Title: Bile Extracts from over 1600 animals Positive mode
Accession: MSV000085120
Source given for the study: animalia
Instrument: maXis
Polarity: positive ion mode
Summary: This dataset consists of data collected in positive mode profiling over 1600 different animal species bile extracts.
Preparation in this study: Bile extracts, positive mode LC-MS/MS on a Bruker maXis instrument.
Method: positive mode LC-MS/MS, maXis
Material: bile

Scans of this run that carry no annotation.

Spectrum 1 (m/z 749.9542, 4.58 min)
pico 483.2985 intens. 3
pico 482.2916 intens. 12
pico 466.2813 intens. 9
pico 465.2851 intens. 30
pico 464.2809 intens. 100
pico 339.2650 intens. 4

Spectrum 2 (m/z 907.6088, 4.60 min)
pico 483.2956 intens. 4
pico 482.2912 intens. 13
pico 466.2826 intens. 8
pico 465.2845 intens. 29
pico 464.2812 intens. 100
pico 339.2667 intens. 3

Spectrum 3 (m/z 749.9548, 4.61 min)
pico 483.2998 intens. 4
pico 482.2923 intens. 13
pico 466.2834 intens. 10
pico 465.2849 intens. 32
pico 464.2812 intens. 100
pico 339.2697 intens. 5
pico 172.1327 intens. 4

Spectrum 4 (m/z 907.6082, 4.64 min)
pico 482.2940 intens. 10
pico 466.2843 intens. 8
pico 465.2849 intens. 27
pico 464.2808 intens. 100
pico 372.2872 intens. 3
pico 339.2661 intens. 5

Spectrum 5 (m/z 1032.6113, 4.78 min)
pico 500.3026 intens. 8
pico 498.2925 intens. 4
pico 497.2927 intens. 10
pico 484.2916 intens. 5
pico 483.2942 intens. 17
pico 482.2916 intens. 62
pico 480.2762 intens. 7
pico 479.2769 intens. 4
pico 466.2819 intens. 8
pico 465.2858 intens. 31
pico 464.2816 intens. 100
pico 462.2688 intens. 4
pico 461.2722 intens. 6
pico 418.3390 intens. 9
pico 417.3351 intens. 27
pico 400.3264 intens. 9
pico 399.3224 intens. 24
pico 382.3185 intens. 4
pico 381.3146 intens. 12
pico 363.3010 intens. 8
pico 339.2635 intens. 3

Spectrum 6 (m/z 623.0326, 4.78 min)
pico 623.0321 intens. 100
pico 559.0203 intens. 4
pico 558.0170 intens. 30
pico 541.0082 intens. 10
pico 540.0056 intens. 94
pico 478.9878 intens. 5
pico 477.9885 intens. 37
pico 475.9930 intens. 21
pico 457.9825 intens. 7
pico 455.9864 intens. 18
pico 415.9706 intens. 14
pico 413.9760 intens. 14
pico 395.9654 intens. 4
pico 393.9684 intens. 21
pico 373.9622 intens. 4
pico 353.9547 intens. 5
pico 351.9598 intens. 8
pico 331.9534 intens. 10
pico 291.9383 intens. 4
pico 289.9430 intens. 6
pico 269.9369 intens. 4
pico 184.0732 intens. 12

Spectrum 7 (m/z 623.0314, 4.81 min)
pico 623.0313 intens. 100
pico 559.0176 intens. 4
pico 558.0171 intens. 31
pico 541.0092 intens. 14
pico 540.0062 intens. 99
pico 478.9854 intens. 5
pico 477.9878 intens. 38
pico 475.9932 intens. 23
pico 457.9831 intens. 6
pico 455.9851 intens. 18
pico 415.9725 intens. 14
pico 413.9771 intens. 14
pico 393.9717 intens. 21
pico 373.9678 intens. 4
pico 353.9562 intens. 5
pico 352.9422 intens. 4
pico 351.9622 intens. 9
pico 331.9518 intens. 11
pico 290.9290 intens. 5
pico 289.9411 intens. 6
pico 287.9466 intens. 4
pico 184.0735 intens. 11

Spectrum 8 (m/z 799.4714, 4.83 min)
pico 499.2918 intens. 4
pico 498.2965 intens. 9
pico 497.2918 intens. 23
pico 480.2779 intens. 6
pico 479.2813 intens. 8
pico 435.3470 intens. 5
pico 419.3455 intens. 4
pico 418.3370 intens. 29
pico 417.3339 intens. 100
pico 401.3300 intens. 5
pico 400.3274 intens. 28
pico 399.3237 intens. 84
pico 382.3177 intens. 9
pico 381.3129 intens. 39
pico 363.3053 intens. 6
pico 127.1101 intens. 3

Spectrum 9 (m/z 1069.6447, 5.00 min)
pico 558.3447 intens. 4
pico 541.3369 intens. 5
pico 540.3329 intens. 15
pico 524.3250 intens. 9
pico 523.3264 intens. 32
pico 522.3228 intens. 100
pico 463.2687 intens. 7
pico 462.2650 intens. 22

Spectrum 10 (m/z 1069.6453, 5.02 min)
pico 558.3448 intens. 4
pico 542.3271 intens. 4
pico 541.3354 intens. 5
pico 540.3344 intens. 14
pico 524.3259 intens. 9
pico 523.3268 intens. 32
pico 522.3229 intens. 100
pico 520.3091 intens. 6
pico 518.3233 intens. 3
pico 502.2991 intens. 4
pico 463.2689 intens. 7
pico 462.2658 intens. 25

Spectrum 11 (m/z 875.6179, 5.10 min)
pico 468.2982 intens. 9
pico 467.3005 intens. 28
pico 466.2971 intens. 100
pico 381.3134 intens. 3
pico 357.2996 intens. 4
pico 356.2884 intens. 12
pico 341.2816 intens. 9
pico 323.2711 intens. 4
pico 126.0215 intens. 7

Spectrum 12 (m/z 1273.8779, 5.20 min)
pico 895.6020 intens. 3
pico 815.6384 intens. 4
pico 797.6299 intens. 5
pico 483.2978 intens. 9
pico 482.3002 intens. 29
pico 481.2964 intens. 100
pico 463.2838 intens. 5
pico 437.3593 intens. 3
pico 419.3495 intens. 7
pico 402.3421 intens. 10
pico 401.3394 intens. 32
pico 385.3349 intens. 4
pico 384.3330 intens. 30
pico 383.3289 intens. 91
pico 365.3181 intens. 8
pico 361.2732 intens. 6
pico 344.2648 intens. 6
pico 343.2612 intens. 24

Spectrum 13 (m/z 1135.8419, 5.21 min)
pico 623.0204 intens. 9
pico 622.0314 intens. 100
pico 617.3251 intens. 3
pico 616.3693 intens. 3
pico 507.3364 intens. 5
pico 506.3344 intens. 4
pico 482.3015 intens. 9
pico 481.2934 intens. 13
pico 464.2850 intens. 5
pico 441.3370 intens. 6
pico 402.3468 intens. 3
pico 401.3466 intens. 5
pico 384.3336 intens. 12
pico 383.3291 intens. 25
pico 365.3215 intens. 3
pico 362.2673 intens. 4
pico 361.2731 intens. 9
pico 344.2688 intens. 12
pico 344.2238 intens. 4
pico 343.2610 intens. 53
pico 343.1786 intens. 3
pico 325.2683 intens. 4

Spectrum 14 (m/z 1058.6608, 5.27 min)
pico 544.3406 intens. 4
pico 542.3235 intens. 3
pico 524.3371 intens. 8
pico 508.3284 intens. 9
pico 507.3314 intens. 33
pico 506.3281 intens. 100
pico 504.3119 intens. 7
pico 459.3410 intens. 4
pico 442.3366 intens. 5
pico 441.3319 intens. 17
pico 383.3297 intens. 6

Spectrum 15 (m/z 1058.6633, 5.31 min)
pico 542.3269 intens. 4
pico 524.3375 intens. 10
pico 508.3294 intens. 9
pico 507.3322 intens. 32
pico 506.3281 intens. 100
pico 504.3161 intens. 5
pico 459.3429 intens. 3
pico 442.3374 intens. 5
pico 441.3325 intens. 16
pico 383.3307 intens. 6

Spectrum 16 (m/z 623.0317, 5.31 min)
pico 623.0322 intens. 94
pico 558.0175 intens. 30
pico 541.0078 intens. 12
pico 540.0060 intens. 100
pico 478.9865 intens. 4
pico 477.9887 intens. 36
pico 475.9941 intens. 20
pico 457.9848 intens. 6
pico 455.9868 intens. 21
pico 415.9696 intens. 13
pico 413.9718 intens. 13
pico 395.9644 intens. 4
pico 393.9701 intens. 20
pico 373.9648 intens. 5
pico 353.9552 intens. 5
pico 351.9585 intens. 8
pico 331.9537 intens. 12
pico 291.9359 intens. 4
pico 290.9275 intens. 5
pico 289.9384 intens. 5
pico 287.9460 intens. 4
pico 184.0739 intens. 5

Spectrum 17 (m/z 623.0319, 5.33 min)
pico 623.0316 intens. 97
pico 558.0176 intens. 39
pico 541.0073 intens. 12
pico 540.0068 intens. 100
pico 478.9915 intens. 5
pico 477.9893 intens. 47
pico 475.9933 intens. 24
pico 457.9835 intens. 7
pico 455.9883 intens. 25
pico 415.9711 intens. 14
pico 413.9762 intens. 17
pico 393.9697 intens. 26
pico 373.9649 intens. 5
pico 353.9518 intens. 6
pico 351.9569 intens. 9
pico 333.9506 intens. 6
pico 331.9516 intens. 16
pico 290.9280 intens. 6
pico 289.9443 intens. 9
pico 287.9436 intens. 5
pico 269.9388 intens. 7
pico 184.0727 intens. 6

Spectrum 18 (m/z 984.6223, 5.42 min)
pico 506.3304 intens. 5
pico 470.3122 intens. 4
pico 469.3089 intens. 26
pico 468.3056 intens. 100
pico 450.2982 intens. 5
pico 428.3152 intens. 3
pico 383.3315 intens. 4
pico 184.0722 intens. 19
pico 104.1060 intens. 9

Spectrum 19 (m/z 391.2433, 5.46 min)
pico 391.2412 intens. 100
pico 389.2294 intens. 15
pico 249.1172 intens. 6
pico 227.1510 intens. 5
pico 227.0933 intens. 5
pico 209.1328 intens. 6
pico 203.0975 intens. 5
pico 185.0815 intens. 6
pico 184.0718 intens. 10
pico 181.0990 intens. 8
pico 174.1372 intens. 6
pico 173.1311 intens. 7
pico 171.1161 intens. 6
pico 159.0811 intens. 5
pico 157.1027 intens. 6
pico 155.0866 intens. 8
pico 151.1078 intens. 5
pico 147.1147 intens. 8
pico 129.0685 intens. 5
pico 119.0857 intens. 11
pico 107.0899 intens. 5
pico 95.0846 intens. 8

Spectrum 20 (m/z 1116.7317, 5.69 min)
pico 522.3409 intens. 5
pico 521.3403 intens. 25
pico 520.3361 intens. 88
pico 185.0768 intens. 7
pico 184.0728 intens. 100

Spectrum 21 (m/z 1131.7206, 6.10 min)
pico 1131.7244 intens. 7
pico 633.3538 intens. 6
pico 632.3506 intens. 16
pico 611.3728 intens. 13
pico 610.3695 intens. 46
pico 572.3665 intens. 3
pico 547.3617 intens. 3
pico 545.3505 intens. 4
pico 544.3328 intens. 16
pico 523.3572 intens. 32
pico 523.2726 intens. 5
pico 522.3523 intens. 100
pico 522.2335 intens. 5
pico 520.3362 intens. 3
pico 504.3376 intens. 6
pico 496.3381 intens. 6
pico 185.0768 intens. 7
pico 184.0722 intens. 90
pico 104.1080 intens. 14

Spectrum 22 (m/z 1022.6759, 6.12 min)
pico 544.3395 intens. 4
pico 524.3615 intens. 6
pico 523.3589 intens. 32
pico 522.3537 intens. 100
pico 520.3428 intens. 4
pico 504.3478 intens. 5
pico 497.3434 intens. 4
pico 496.3407 intens. 9
pico 339.2868 intens. 3
pico 184.0727 intens. 34
pico 104.1069 intens. 12

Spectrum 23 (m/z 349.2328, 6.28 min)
pico 349.2365 intens. 100
pico 347.2968 intens. 17
pico 317.2962 intens. 11
pico 263.2406 intens. 8
pico 203.0940 intens. 8
pico 193.1295 intens. 13
pico 187.0987 intens. 11
pico 187.0695 intens. 10
pico 185.1051 intens. 9
pico 184.0762 intens. 19
pico 163.1534 intens. 12
pico 159.0810 intens. 9
pico 150.0915 intens. 8
pico 145.0947 intens. 8
pico 143.0875 intens. 11
pico 141.0593 intens. 8
pico 127.0758 intens. 9
pico 121.0637 intens. 9
pico 119.0813 intens. 18
pico 117.0580 intens. 13
pico 109.1026 intens. 11
pico 95.0859 intens. 8

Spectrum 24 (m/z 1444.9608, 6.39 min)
pico 964.6423 intens. 8
pico 963.6403 intens. 16
pico 484.3273 intens. 5
pico 483.3241 intens. 26
pico 482.3204 intens. 100
pico 464.3093 intens. 5
pico 341.3022 intens. 4

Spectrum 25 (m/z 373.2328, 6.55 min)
pico 373.2300 intens. 100
pico 209.1341 intens. 13
pico 185.1341 intens. 13
pico 184.0749 intens. 26
pico 173.1279 intens. 16
pico 169.1014 intens. 13
pico 161.1264 intens. 14
pico 159.1182 intens. 18
pico 156.0898 intens. 12
pico 147.1136 intens. 21
pico 145.1021 intens. 15
pico 143.0726 intens. 13
pico 137.0900 intens. 13
pico 135.1084 intens. 14
pico 133.1034 intens. 13
pico 131.0884 intens. 13
pico 124.9991 intens. 13
pico 121.1041 intens. 19
pico 119.0866 intens. 29
pico 109.1009 intens. 17
pico 105.0677 intens. 16
pico 95.0869 intens. 19

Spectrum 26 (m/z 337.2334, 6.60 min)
pico 337.2303 intens. 100
pico 335.3437 intens. 11
pico 335.2116 intens. 6
pico 328.2092 intens. 9
pico 310.2047 intens. 10
pico 308.1907 intens. 18
pico 307.2222 intens. 11
pico 292.1816 intens. 9
pico 278.2047 intens. 6
pico 274.2202 intens. 6
pico 233.0664 intens. 6
pico 165.1273 intens. 6
pico 165.0584 intens. 6
pico 161.1036 intens. 6
pico 159.1190 intens. 7
pico 157.1071 intens. 10
pico 145.1062 intens. 7
pico 143.0890 intens. 6
pico 121.0974 intens. 6
pico 119.0892 intens. 8
pico 109.0912 intens. 7
pico 95.0847 intens. 6

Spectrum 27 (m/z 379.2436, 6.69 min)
pico 379.2451 intens. 100
pico 377.2423 intens. 7
pico 347.2127 intens. 3
pico 223.1290 intens. 4
pico 199.1126 intens. 4
pico 191.0399 intens. 6
pico 189.1292 intens. 3
pico 184.0748 intens. 11
pico 157.0995 intens. 3
pico 153.0680 intens. 4
pico 145.0971 intens. 4
pico 143.0850 intens. 4
pico 133.0974 intens. 6
pico 131.0875 intens. 4
pico 129.0763 intens. 4
pico 121.1053 intens. 4
pico 119.0165 intens. 50
pico 111.0388 intens. 3
pico 107.0870 intens. 3
pico 105.9921 intens. 3
pico 105.0725 intens. 4
pico 105.0000 intens. 20

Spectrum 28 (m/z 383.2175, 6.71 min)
pico 383.2171 intens. 32
pico 381.2579 intens. 8
pico 353.2024 intens. 5
pico 257.0701 intens. 4
pico 255.2104 intens. 5
pico 243.1225 intens. 6
pico 242.1230 intens. 26
pico 228.1084 intens. 13
pico 227.1025 intens. 100
pico 227.0489 intens. 3
pico 213.1613 intens. 4
pico 185.1284 intens. 4
pico 184.0741 intens. 13
pico 171.1099 intens. 3
pico 161.1322 intens. 4
pico 147.1180 intens. 9
pico 145.1008 intens. 8
pico 143.0891 intens. 4
pico 133.0953 intens. 4
pico 131.0916 intens. 4
pico 121.0970 intens. 4
pico 105.0692 intens. 3

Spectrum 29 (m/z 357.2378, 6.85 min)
pico 326.2434 intens. 96
pico 206.1191 intens. 90
pico 203.1706 intens. 46
pico 194.1105 intens. 63
pico 187.1429 intens. 44
pico 184.0720 intens. 100
pico 183.1124 intens. 54
pico 174.0891 intens. 47
pico 169.1039 intens. 50
pico 147.1076 intens. 57
pico 146.0936 intens. 52
pico 145.1030 intens. 44
pico 137.1338 intens. 51
pico 137.0978 intens. 71
pico 136.1227 intens. 67
pico 131.0857 intens. 58
pico 121.0993 intens. 86
pico 120.0822 intens. 82
pico 119.0527 intens. 47
pico 117.0691 intens. 49
pico 105.0682 intens. 53
pico 95.0858 intens. 80

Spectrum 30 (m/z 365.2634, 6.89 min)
pico 365.2647 intens. 100
pico 363.2503 intens. 74
pico 343.1989 intens. 15
pico 336.3319 intens. 9
pico 336.1948 intens. 20
pico 334.2251 intens. 8
pico 331.2133 intens. 8
pico 299.2010 intens. 8
pico 220.1120 intens. 9
pico 204.1106 intens. 8
pico 187.1150 intens. 9
pico 184.1190 intens. 8
pico 184.0729 intens. 8
pico 167.0684 intens. 8
pico 161.0856 intens. 7
pico 159.1143 intens. 8
pico 157.1020 intens. 7
pico 133.0705 intens. 8
pico 119.0886 intens. 11
pico 119.0778 intens. 10
pico 109.0955 intens. 8
pico 105.0727 intens. 8

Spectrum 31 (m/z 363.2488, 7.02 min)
pico 363.2475 intens. 100
pico 361.2703 intens. 6
pico 361.2323 intens. 8
pico 333.2160 intens. 6
pico 251.0484 intens. 6
pico 229.0423 intens. 6
pico 209.1126 intens. 17
pico 189.1594 intens. 8
pico 187.0819 intens. 5
pico 185.1367 intens. 5
pico 184.0739 intens. 14
pico 169.0661 intens. 6
pico 161.1420 intens. 5
pico 159.1165 intens. 14
pico 149.1363 intens. 7
pico 145.1029 intens. 8
pico 135.0771 intens. 10
pico 133.1006 intens. 6
pico 121.0663 intens. 12
pico 119.0873 intens. 14
pico 105.0715 intens. 5
pico 101.0578 intens. 5

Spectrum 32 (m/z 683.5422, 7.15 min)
pico 365.2633 intens. 15
pico 354.2667 intens. 21
pico 353.2640 intens. 100
pico 185.0748 intens. 4
pico 184.0724 intens. 61

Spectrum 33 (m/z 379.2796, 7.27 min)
pico 377.2612 intens. 100
pico 377.2092 intens. 18
pico 354.2036 intens. 25
pico 347.2335 intens. 25
pico 306.2212 intens. 19
pico 265.2772 intens. 28
pico 264.2664 intens. 43
pico 207.1461 intens. 17
pico 184.0706 intens. 54
pico 184.0452 intens. 26
pico 181.0936 intens. 18
pico 165.0836 intens. 21
pico 149.0700 intens. 19
pico 148.1164 intens. 20
pico 133.0994 intens. 24
pico 130.0365 intens. 17
pico 128.0603 intens. 20
pico 124.0621 intens. 20
pico 109.0997 intens. 26
pico 108.0902 intens. 17
pico 107.0884 intens. 22
pico 100.0737 intens. 62

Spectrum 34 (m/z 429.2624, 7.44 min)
pico 429.2681 intens. 21
pico 427.2955 intens. 6
pico 427.2482 intens. 16
pico 411.2869 intens. 10
pico 319.2575 intens. 19
pico 315.1092 intens. 12
pico 240.0960 intens. 7
pico 239.1793 intens. 7
pico 201.1644 intens. 11
pico 187.1541 intens. 8
pico 185.0755 intens. 13
pico 184.0719 intens. 100
pico 163.0193 intens. 6
pico 161.1348 intens. 9
pico 147.1215 intens. 8
pico 135.1176 intens. 12
pico 125.0015 intens. 8
pico 121.1027 intens. 7
pico 119.0894 intens. 6
pico 109.0999 intens. 13
pico 108.0837 intens. 7
pico 107.0820 intens. 9

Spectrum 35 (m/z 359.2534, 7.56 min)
pico 359.2579 intens. 100
pico 357.2213 intens. 12
pico 317.2119 intens. 4
pico 270.2144 intens. 4
pico 264.2612 intens. 7
pico 249.2210 intens. 4
pico 246.1499 intens. 4
pico 239.1105 intens. 4
pico 236.1255 intens. 4
pico 205.0725 intens. 4
pico 191.1369 intens. 4
pico 184.0701 intens. 5
pico 178.9840 intens. 6
pico 165.1277 intens. 4
pico 161.1333 intens. 6
pico 159.1089 intens. 4
pico 145.0987 intens. 6
pico 131.0870 intens. 11
pico 119.0835 intens. 7
pico 107.0874 intens. 5
pico 105.0651 intens. 7
pico 104.1137 intens. 5

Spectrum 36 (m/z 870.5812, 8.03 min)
pico 870.5825 intens. 22
pico 868.5562 intens. 4
pico 814.5147 intens. 5
pico 813.5172 intens. 15
pico 812.5150 intens. 14
pico 811.5112 intens. 27
pico 810.4942 intens. 4
pico 809.4942 intens. 8
pico 691.5124 intens. 4
pico 690.5358 intens. 6
pico 689.5258 intens. 18
pico 688.5176 intens. 16
pico 687.5143 intens. 35
pico 686.5062 intens. 7
pico 685.5000 intens. 13
pico 684.4891 intens. 3
pico 468.3199 intens. 5
pico 467.3121 intens. 9
pico 185.0766 intens. 6
pico 184.0728 intens. 100

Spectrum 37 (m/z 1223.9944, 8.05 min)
pico 823.6598 intens. 4
pico 442.3357 intens. 8
pico 441.3313 intens. 28
pico 425.3285 intens. 4
pico 424.3235 intens. 29
pico 423.3203 intens. 100

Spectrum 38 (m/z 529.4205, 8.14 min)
pico 529.4199 intens. 100
pico 527.3795 intens. 17
pico 527.3339 intens. 7
pico 526.4427 intens. 3
pico 526.3788 intens. 4
pico 526.3239 intens. 4
pico 498.4119 intens. 6
pico 497.3889 intens. 14
pico 342.2867 intens. 6
pico 341.3072 intens. 7
pico 283.2561 intens. 6
pico 235.1632 intens. 4
pico 233.2204 intens. 4
pico 203.0769 intens. 4
pico 185.0719 intens. 6
pico 184.0729 intens. 22
pico 158.0931 intens. 5
pico 155.0075 intens. 4
pico 125.0007 intens. 4
pico 109.1016 intens. 5
pico 105.0774 intens. 4
pico 105.0584 intens. 4

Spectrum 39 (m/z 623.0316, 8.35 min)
pico 623.0327 intens. 100
pico 559.0200 intens. 6
pico 558.0177 intens. 33
pico 541.0095 intens. 11
pico 540.0052 intens. 97
pico 478.9878 intens. 4
pico 477.9892 intens. 34
pico 475.9935 intens. 19
pico 457.9805 intens. 7
pico 455.9870 intens. 18
pico 415.9725 intens. 15
pico 413.9775 intens. 14
pico 395.9647 intens. 5
pico 393.9705 intens. 20
pico 353.9556 intens. 4
pico 351.9605 intens. 8
pico 331.9526 intens. 11
pico 291.9362 intens. 4
pico 290.9256 intens. 4
pico 289.9428 intens. 7
pico 287.9467 intens. 4
pico 269.9354 intens. 4

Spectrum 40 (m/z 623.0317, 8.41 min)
pico 623.0319 intens. 83
pico 621.4854 intens. 5
pico 621.4249 intens. 5
pico 559.0183 intens. 5
pico 558.0182 intens. 33
pico 541.0122 intens. 11
pico 540.0077 intens. 100
pico 478.9892 intens. 6
pico 477.9888 intens. 44
pico 475.9932 intens. 24
pico 457.9899 intens. 6
pico 455.9840 intens. 22
pico 415.9695 intens. 16
pico 413.9762 intens. 13
pico 393.9675 intens. 17
pico 353.9535 intens. 5
pico 351.9562 intens. 9
pico 331.9520 intens. 11
pico 329.9565 intens. 4
pico 311.9426 intens. 4
pico 289.9466 intens. 7
pico 269.9344 intens. 5

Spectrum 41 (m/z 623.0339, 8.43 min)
pico 623.0313 intens. 94
pico 621.4695 intens. 9
pico 621.4320 intens. 11
pico 558.0203 intens. 29
pico 541.0110 intens. 13
pico 540.0041 intens. 100
pico 478.9815 intens. 7
pico 477.9899 intens. 40
pico 475.9887 intens. 21
pico 465.2418 intens. 7
pico 457.9862 intens. 8
pico 455.9855 intens. 22
pico 415.9644 intens. 9
pico 413.9771 intens. 14
pico 393.9723 intens. 27
pico 351.9638 intens. 7
pico 331.9506 intens. 11
pico 288.9255 intens. 7
pico 287.9508 intens. 9
pico 269.9390 intens. 8
pico 204.9739 intens. 6
pico 184.0724 intens. 6

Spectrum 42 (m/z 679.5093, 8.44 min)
pico 679.5103 intens. 100
pico 677.4884 intens. 8
pico 677.3672 intens. 4
pico 676.5316 intens. 3
pico 676.4774 intens. 3
pico 625.3634 intens. 1
pico 535.3240 intens. 1
pico 517.3598 intens. 1
pico 449.3460 intens. 1
pico 423.2740 intens. 7
pico 405.3075 intens. 1
pico 395.3133 intens. 2
pico 368.2526 intens. 1
pico 367.2423 intens. 10
pico 365.2021 intens. 1
pico 349.2026 intens. 2
pico 314.2718 intens. 2
pico 313.2560 intens. 2
pico 251.1491 intens. 1
pico 225.0714 intens. 2
pico 185.0762 intens. 2
pico 184.0737 intens. 27

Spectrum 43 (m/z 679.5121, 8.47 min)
pico 679.5125 intens. 100
pico 677.4913 intens. 18
pico 677.4530 intens. 12
pico 676.5414 intens. 3
pico 507.3611 intens. 4
pico 451.2575 intens. 3
pico 433.3000 intens. 4
pico 424.2711 intens. 5
pico 423.2784 intens. 5
pico 423.2440 intens. 4
pico 423.1432 intens. 3
pico 368.2463 intens. 3
pico 368.1854 intens. 3
pico 367.2444 intens. 12
pico 339.2872 intens. 3
pico 325.2916 intens. 3
pico 313.2443 intens. 4
pico 279.1440 intens. 3
pico 265.1298 intens. 3
pico 236.1649 intens. 3
pico 184.0745 intens. 30
pico 140.0618 intens. 3

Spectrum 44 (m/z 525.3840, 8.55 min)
pico 525.3884 intens. 17
pico 523.4011 intens. 18
pico 523.3576 intens. 14
pico 522.5986 intens. 5
pico 505.4145 intens. 5
pico 505.3477 intens. 4
pico 496.3564 intens. 4
pico 484.3466 intens. 11
pico 483.3496 intens. 9
pico 405.3504 intens. 3
pico 341.2827 intens. 7
pico 266.1746 intens. 4
pico 186.0783 intens. 6
pico 185.0777 intens. 14
pico 184.0727 intens. 100
pico 182.1512 intens. 4
pico 163.1468 intens. 4
pico 150.1297 intens. 4
pico 148.0037 intens. 5
pico 125.0027 intens. 8
pico 114.0694 intens. 4
pico 104.1057 intens. 17

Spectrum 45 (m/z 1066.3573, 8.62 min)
pico 727.5668 intens. 5
pico 726.5637 intens. 21
pico 725.5565 intens. 40
pico 705.5715 intens. 4
pico 704.5806 intens. 13
pico 703.5738 intens. 26
pico 667.4745 intens. 3
pico 666.4882 intens. 10
pico 185.0780 intens. 7
pico 184.0724 intens. 100

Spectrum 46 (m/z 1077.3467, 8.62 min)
pico 727.5601 intens. 13
pico 726.5582 intens. 42
pico 725.5596 intens. 100
pico 667.4933 intens. 7
pico 666.4819 intens. 20
pico 184.0737 intens. 8

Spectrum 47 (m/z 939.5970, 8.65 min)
pico 939.5987 intens. 100
pico 937.6046 intens. 3
pico 811.6000 intens. 2
pico 810.6031 intens. 2
pico 752.5352 intens. 2
pico 725.5527 intens. 5
pico 667.5098 intens. 2
pico 667.4463 intens. 2
pico 666.4852 intens. 5
pico 661.4110 intens. 2
pico 627.5292 intens. 2
pico 542.4897 intens. 3
pico 542.4637 intens. 1
pico 521.4286 intens. 2
pico 519.4200 intens. 2
pico 507.3944 intens. 2
pico 504.4071 intens. 1
pico 500.1505 intens. 2
pico 472.2386 intens. 2
pico 387.2257 intens. 1
pico 185.0690 intens. 2
pico 184.0736 intens. 9

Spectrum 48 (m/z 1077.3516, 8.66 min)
pico 727.5587 intens. 14
pico 726.5651 intens. 44
pico 725.5573 intens. 100
pico 725.3365 intens. 3
pico 667.4808 intens. 13
pico 666.4844 intens. 17
pico 184.0747 intens. 3

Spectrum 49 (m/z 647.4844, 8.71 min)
pico 647.4841 intens. 100
pico 645.4984 intens. 17
pico 645.4651 intens. 21
pico 644.5015 intens. 5
pico 644.4641 intens. 5
pico 631.4728 intens. 3
pico 627.4902 intens. 3
pico 532.4283 intens. 4
pico 507.3209 intens. 3
pico 447.3452 intens. 3
pico 392.2492 intens. 3
pico 391.2475 intens. 3
pico 391.1895 intens. 3
pico 369.1938 intens. 4
pico 363.2144 intens. 3
pico 336.2245 intens. 3
pico 335.2136 intens. 19
pico 313.2812 intens. 3
pico 264.2661 intens. 10
pico 264.2298 intens. 3
pico 195.0952 intens. 3
pico 184.0742 intens. 9

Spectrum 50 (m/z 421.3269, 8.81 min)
pico 421.3250 intens. 38
pico 419.4321 intens. 6
pico 419.3522 intens. 18
pico 387.3428 intens. 12
pico 387.3200 intens. 10
pico 360.3399 intens. 9
pico 359.3364 intens. 16
pico 199.1335 intens. 5
pico 177.1033 intens. 6
pico 165.0996 intens. 6
pico 162.0447 intens. 5
pico 155.0130 intens. 6
pico 154.0671 intens. 6
pico 153.0528 intens. 100
pico 153.0186 intens. 7
pico 98.9889 intens. 6

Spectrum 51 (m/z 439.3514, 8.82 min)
pico 439.3528 intens. 100
pico 437.3761 intens. 9
pico 437.2076 intens. 9
pico 437.1724 intens. 4
pico 373.2013 intens. 5
pico 342.3058 intens. 4
pico 336.2569 intens. 4
pico 268.1561 intens. 5
pico 176.9988 intens. 5
pico 115.0795 intens. 5

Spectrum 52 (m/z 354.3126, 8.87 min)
pico 354.3139 intens. 100
pico 265.2722 intens. 5
pico 264.2651 intens. 22
pico 256.2653 intens. 2
pico 185.0750 intens. 2
pico 184.0727 intens. 41
pico 144.0809 intens. 7
pico 143.0736 intens. 2
pico 125.0010 intens. 7
pico 98.9865 intens. 1

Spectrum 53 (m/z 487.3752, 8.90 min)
pico 487.3732 intens. 100
pico 485.3770 intens. 4
pico 485.3435 intens. 6
pico 484.4785 intens. 3
pico 457.3451 intens. 4
pico 456.4207 intens. 2
pico 456.3479 intens. 30
pico 456.2527 intens. 2
pico 455.3466 intens. 63
pico 429.3271 intens. 2
pico 158.9649 intens. 3

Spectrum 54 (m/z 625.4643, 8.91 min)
pico 625.4641 intens. 100
pico 623.5318 intens. 2
pico 623.4771 intens. 7
pico 623.4156 intens. 3
pico 623.0309 intens. 25
pico 622.9350 intens. 3
pico 622.5018 intens. 6
pico 622.0298 intens. 57
pico 621.8673 intens. 3
pico 560.2642 intens. 5
pico 558.0169 intens. 6
pico 540.9979 intens. 2
pico 540.0045 intens. 8
pico 477.9824 intens. 5
pico 477.9179 intens. 2
pico 476.0042 intens. 3
pico 455.9897 intens. 3
pico 393.9590 intens. 2
pico 331.9543 intens. 4
pico 314.1855 intens. 2
pico 313.1745 intens. 3
pico 184.0737 intens. 2

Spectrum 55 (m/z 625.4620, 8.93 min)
pico 623.4706 intens. 10
pico 623.0329 intens. 39
pico 622.5120 intens. 18
pico 622.4272 intens. 4
pico 622.0312 intens. 100
pico 569.3674 intens. 6
pico 560.2590 intens. 8
pico 558.0429 intens. 5
pico 558.0033 intens. 7
pico 541.0246 intens. 6
pico 539.9990 intens. 24
pico 478.9857 intens. 6
pico 477.9889 intens. 13
pico 475.9949 intens. 5
pico 475.9598 intens. 3
pico 455.9885 intens. 6
pico 415.9670 intens. 4
pico 393.9746 intens. 7
pico 373.9586 intens. 4
pico 352.9630 intens. 5
pico 331.9459 intens. 4
pico 259.0996 intens. 5

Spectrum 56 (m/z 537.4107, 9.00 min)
pico 537.4099 intens. 100
pico 535.4313 intens. 9
pico 535.3594 intens. 2
pico 535.2855 intens. 1
pico 534.4499 intens. 2
pico 520.2487 intens. 1
pico 503.2463 intens. 1
pico 502.2447 intens. 3
pico 502.2109 intens. 1
pico 484.2696 intens. 1
pico 481.3505 intens. 1
pico 441.3272 intens. 1
pico 437.3409 intens. 1
pico 435.3564 intens. 1
pico 311.2835 intens. 1
pico 282.2563 intens. 2
pico 265.2613 intens. 2
pico 264.2676 intens. 12
pico 256.2555 intens. 2
pico 147.9996 intens. 5
pico 135.0060 intens. 1
pico 109.0961 intens. 1

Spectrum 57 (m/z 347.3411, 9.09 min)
pico 347.3412 intens. 100
pico 291.2834 intens. 10
pico 277.2452 intens. 7
pico 276.2493 intens. 10
pico 166.1382 intens. 6
pico 165.1457 intens. 27
pico 151.1080 intens. 5
pico 149.1105 intens. 7
pico 147.1036 intens. 5
pico 139.1141 intens. 6
pico 138.1070 intens. 5
pico 137.1056 intens. 6
pico 135.0921 intens. 8

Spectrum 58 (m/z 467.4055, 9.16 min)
pico 467.4031 intens. 100
pico 465.3748 intens. 3
pico 465.2390 intens. 2
pico 434.4025 intens. 2
pico 399.3466 intens. 2
pico 270.3184 intens. 4
pico 242.2894 intens. 2
pico 242.2671 intens. 2
pico 214.2546 intens. 4

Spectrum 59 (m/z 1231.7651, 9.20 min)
pico 1231.7717 intens. 85
pico 1214.7625 intens. 8
pico 1213.7899 intens. 12
pico 1200.7782 intens. 9
pico 1199.7695 intens. 18
pico 1198.7629 intens. 21
pico 1177.6959 intens. 6
pico 1176.7191 intens. 11
pico 1176.6520 intens. 10
pico 1175.7087 intens. 21
pico 1174.6943 intens. 6
pico 1160.6956 intens. 10
pico 1159.7053 intens. 32
pico 1159.6067 intens. 9
pico 1158.6964 intens. 64
pico 1157.6888 intens. 100
pico 1156.6625 intens. 15
pico 1120.6573 intens. 9
pico 1119.6305 intens. 21
pico 1118.6244 intens. 25
pico 1117.6320 intens. 13
pico 937.5587 intens. 5

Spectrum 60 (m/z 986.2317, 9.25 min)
pico 986.2292 intens. 100
pico 373.0730 intens. 12
pico 359.0172 intens. 8
pico 357.0544 intens. 12
pico 356.0526 intens. 7
pico 302.0447 intens. 7
pico 301.0565 intens. 7
pico 300.0526 intens. 10
pico 299.0558 intens. 25
pico 240.0841 intens. 9
pico 239.0944 intens. 17
pico 225.0403 intens. 9
